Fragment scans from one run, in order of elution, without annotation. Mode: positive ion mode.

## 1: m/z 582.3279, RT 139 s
> 129.068 12
> 129.101 100
> 130.106 13
> 134.079 10
> 167.076 14
> 195.070 13
> 207.117 9
> 212.104 12
> 215.138 36
> 216.135 11
> 223.076 9
> 226.155 10
> 240.091 11
> 240.135 30
> 307.174 11
> 343.235 27
> 344.237 10
> 345.233 9
> 351.167 19
> 357.002 12
> 369.204 10
> 403.687 14
> 406.217 14
> 434.325 11
> 442.868 9
> 450.180 12
> 508.685 11
> 570.117 10

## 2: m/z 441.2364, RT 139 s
> 95.061 13
> 130.048 16
> 147.076 58
> 155.086 16
> 160.051 13
> 161.047 13
> 169.131 100
> 170.138 14
> 173.125 13
> 181.096 13
> 197.130 13
> 200.142 16
> 210.096 12
> 211.147 16
> 214.087 15
> 226.122 16
> 227.101 52
> 229.125 12
> 230.107 15
> 244.129 77
> 252.071 15
> 261.118 14
> 300.880 13
> 307.104 17
> 331.884 15
> 341.210 14
> 355.781 15
> 373.063 13

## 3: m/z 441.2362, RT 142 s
> 116.069 24
> 117.073 13
> 133.065 15
> 147.075 15
> 168.093 13
> 169.133 100
> 170.136 22
> 178.069 10
> 181.095 21
> 183.104 10
> 185.085 12
> 195.045 10
> 197.126 30
> 198.079 11
> 198.115 16
> 198.140 12
> 200.106 11
> 201.120 25
> 210.087 16
> 214.923 11
> 227.101 71
> 228.109 21
> 244.127 33
> 290.131 15
> 319.104 10
> 328.152 10
> 344.192 10
> 395.126 14

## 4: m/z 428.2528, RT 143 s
> 93.044 10
> 99.007 10
> 129.068 10
> 130.049 34
> 133.061 10
> 140.070 10
> 147.075 100
> 148.078 15
> 149.042 20
> 149.077 10
> 157.133 20
> 168.073 10
> 171.020 10
> 179.998 10
> 185.125 12
> 190.006 10
> 198.085 10
> 199.124 10
> 200.125 10
> 203.050 14
> 203.101 10
> 211.112 11
> 228.136 10
> 244.132 26
> 274.112 13
> 287.114 11
> 288.893 10
> 295.098 10

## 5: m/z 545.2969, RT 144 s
> 100.852 14
> 119.080 23
> 140.075 16
> 153.095 16
> 195.034 13
> 195.078 25
> 199.108 18
> 202.121 34
> 203.059 14
> 203.100 22
> 204.106 15
> 212.101 24
> 213.085 13
> 215.138 100
> 216.138 26
> 217.082 19
> 227.062 26
> 230.111 88
> 230.144 17
> 245.082 32
> 253.092 15
> 269.133 15
> 279.100 14
> 286.148 15
> 298.174 23
> 316.198 14
> 331.189 15
> 467.226 13

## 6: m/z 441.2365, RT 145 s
> 102.052 6
> 110.073 6
> 116.070 61
> 117.073 7
> 133.059 5
> 141.101 6
> 141.813 6
> 164.041 6
> 169.132 100
> 170.137 12
> 181.096 10
> 185.160 10
> 197.129 29
> 200.099 5
> 201.122 8
> 209.093 10
> 226.008 6
> 227.102 28
> 228.105 7
> 229.117 7
> 230.108 8
> 244.126 7
> 245.115 5
> 290.843 5
> 310.350 6
> 315.214 5
> 326.162 10
> 362.172 6

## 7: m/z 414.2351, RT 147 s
> 98.055 14
> 101.072 15
> 129.099 14
> 130.050 33
> 131.052 11
> 138.086 13
> 141.143 15
> 143.118 42
> 144.026 12
> 146.062 13
> 147.075 100
> 155.080 12
> 169.130 14
> 171.077 12
> 171.110 19
> 213.044 12
> 216.038 12
> 227.103 27
> 228.097 14
> 232.027 13
> 242.052 12
> 244.127 63
> 274.194 14
> 279.013 15
> 304.162 17
> 333.110 12
> 335.091 20
> 346.213 12

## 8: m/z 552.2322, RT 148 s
> 108.054 10
> 119.046 10
> 128.111 8
> 136.076 70
> 137.077 15
> 138.058 10
> 185.090 8
> 187.071 16
> 203.101 100
> 204.107 16
> 205.107 9
> 229.154 8
> 233.001 9
> 241.075 9
> 244.097 10
> 244.162 12
> 262.122 9
> 293.091 8
> 307.161 9
> 317.124 10
> 326.680 12
> 338.061 10
> 340.112 8
> 387.118 10
> 408.159 12
> 413.245 8
> 440.022 10
> 455.542 10

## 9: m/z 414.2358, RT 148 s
> 114.090 13
> 115.089 12
> 116.068 11
> 120.083 10
> 128.088 12
> 130.051 28
> 130.082 11
> 143.118 35
> 146.856 13
> 147.077 100
> 155.082 15
> 156.085 13
> 159.026 11
> 168.083 13
> 180.081 11
> 195.134 11
> 198.125 21
> 213.122 13
> 215.135 11
> 227.103 30
> 233.128 12
> 244.128 80
> 245.125 11
> 270.103 12
> 270.129 11
> 308.105 13
> 317.075 11
> 379.087 13

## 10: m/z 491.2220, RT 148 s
> 124.014 13
> 137.078 11
> 148.045 11
> 153.074 19
> 157.099 11
> 171.075 32
> 171.118 13
> 180.097 11
> 181.060 20
> 182.042 79
> 184.053 11
> 195.112 10
> 205.084 11
> 217.124 11
> 229.154 100
> 230.156 20
> 239.137 11
> 246.182 13
> 247.144 11
> 263.063 29
> 272.110 12
> 295.115 14
> 298.978 11
> 307.896 12
> 348.103 14
> 348.749 11
> 351.141 12
> 444.669 12

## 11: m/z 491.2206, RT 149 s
> 101.021 14
> 121.081 10
> 129.098 12
> 136.076 19
> 140.052 12
> 142.088 10
> 151.092 10
> 155.049 11
> 164.032 18
> 167.082 10
> 171.077 34
> 172.076 11
> 181.105 13
> 182.043 82
> 183.144 16
> 194.113 17
> 215.133 10
> 217.066 17
> 229.154 100
> 229.252 10
> 230.153 24
> 233.144 10
> 245.119 11
> 250.116 15
> 274.102 10
> 293.158 10
> 384.138 10
> 436.184 12

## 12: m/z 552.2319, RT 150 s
> 110.069 11
> 136.075 72
> 140.068 10
> 154.070 13
> 155.079 10
> 166.088 11
> 175.120 12
> 185.088 11
> 203.101 100
> 204.101 12
> 215.140 18
> 228.097 11
> 233.132 19
> 252.112 12
> 280.164 10
> 282.900 12
> 283.106 14
> 284.112 11
> 284.166 18
> 293.069 12
> 299.075 11
> 311.125 11
> 323.145 14
> 359.102 10
> 360.785 11
> 366.156 11
> 380.145 15
> 540.232 11

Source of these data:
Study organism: Bacteria
Acquired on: maXis
This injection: material: bacterial culture; method: maXis LC-MS/MS; health: cystic fibrosis; medium: ISP2
Title: CF sputum bacterial isolates
